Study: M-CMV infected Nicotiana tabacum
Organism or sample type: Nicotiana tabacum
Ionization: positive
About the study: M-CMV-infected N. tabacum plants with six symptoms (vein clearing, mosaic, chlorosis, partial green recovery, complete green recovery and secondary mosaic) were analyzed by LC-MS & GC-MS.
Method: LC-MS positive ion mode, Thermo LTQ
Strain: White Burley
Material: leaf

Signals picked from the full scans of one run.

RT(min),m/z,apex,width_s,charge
2.67,627.3,1.1e4,2,-
2.67,383.7,9.2e3,2,-
2.67,464.2,8.7e3,4,-
2.68,333.2,4.9e4,2,-
2.68,150.1,4.6e4,8,-
2.68,386.3,3.9e4,3,1
2.68,499.1,3.6e4,2,1
2.68,302.2,2.1e4,5,-
2.68,422.3,2.1e4,2,-
2.68,389.3,2.1e4,4,-
2.68,499.7,1.7e4,4,-
2.68,319.2,1.2e4,3,-
2.68,574.7,1.2e4,4,-
2.68,996.8,1.0e4,2,-
2.68,514.4,9.0e3,2,1
2.69,316.1,1.5e4,4,-
2.69,714.6,9.5e3,3,-
2.69,485.1,8.6e3,6,-
2.70,336.3,1.6e4,2,-
2.70,318.3,1.3e4,3,-
2.70,346.3,9.9e3,3,-
2.70,380.1,9.3e3,2,-
2.70,124.0,3.6e4,5,-
2.70,174.1,2.9e4,3,-
2.70,407.3,1.7e4,2,-
2.70,702.1,1.5e4,1,-
2.70,447.4,1.2e4,3,1
2.70,191.2,1.2e4,6,-
2.70,92.1,1.1e4,4,-
2.70,867.0,9.4e3,7,1
2.70,293.4,9.3e3,3,-
2.71,210.1,1.9e4,5,-
2.71,327.4,1.3e4,2,-
2.71,157.1,1.3e4,5,-
2.71,236.2,1.0e4,13,-
2.72,176.1,9.6e3,4,-
2.72,640.8,2.4e4,1,-
2.72,465.4,1.8e4,2,-
2.72,158.1,1.4e4,5,-
2.72,429.3,1.1e4,4,-
2.72,579.2,9.8e3,6,-
2.72,460.2,8.9e3,4,-
2.72,415.5,8.7e3,3,-
2.73,85.0,2.1e4,4,-
2.73,403.4,8.6e3,3,-
2.74,377.4,3.0e4,2,-
2.74,378.4,2.1e4,2,-
2.74,131.0,1.3e4,6,-
2.75,321.1,4.6e4,4,-
2.75,427.6,3.2e4,3,-
2.75,295.2,1.9e4,5,-
2.75,640.4,1.8e4,2,-
2.75,468.2,2.3e4,3,1
2.75,490.4,1.5e4,1,-
2.75,386.3,1.4e4,3,-
2.75,317.1,9.9e3,4,-
2.76,289.7,3.3e4,2,-
2.76,190.2,3.1e4,2,-
2.76,652.2,1.8e4,4,-
2.76,387.3,1.8e4,3,-
2.76,482.4,1.5e4,2,-
2.76,635.9,1.4e4,3,-
2.76,488.1,1.3e4,3,-
2.76,498.2,1.2e4,3,-
2.76,487.2,1.2e4,4,-
2.76,655.1,1.1e4,3,-
2.76,421.1,9.9e3,3,-
2.76,678.1,8.8e3,3,-
2.77,854.0,3.4e4,2,1
2.77,508.0,3.4e4,3,-
2.77,232.0,2.9e4,3,-
2.77,275.0,2.8e4,2,-
2.77,231.2,2.7e4,3,-
2.77,484.0,2.5e4,3,1
2.77,651.2,2.1e4,2,-
2.77,486.0,2.1e4,2,-
2.77,658.0,1.4e4,3,-
2.77,425.2,1.3e4,4,-
2.77,567.8,1.0e4,2,-
2.77,503.3,8.7e3,4,-
2.77,339.4,4.0e4,3,1
2.77,561.5,2.5e4,2,-
2.77,154.1,2.1e4,3,-
2.77,230.3,1.8e4,2,-
2.77,510.4,1.7e4,2,-
2.77,272.2,1.6e4,3,-
2.77,585.1,1.3e4,2,-
2.77,591.2,1.1e4,3,-
2.77,617.4,1.0e4,4,-
2.77,676.2,9.7e3,3,-
2.77,380.3,9.3e3,3,-
2.77,452.6,9.1e3,4,-
2.78,653.3,3.2e4,2,-
2.78,583.1,2.5e4,4,1
2.78,656.2,2.4e4,3,1
2.78,303.5,2.2e4,17,-
2.78,351.1,1.7e4,2,-
2.78,464.1,1.6e4,3,-
2.78,505.1,1.5e4,3,1
2.78,500.1,1.5e4,2,-
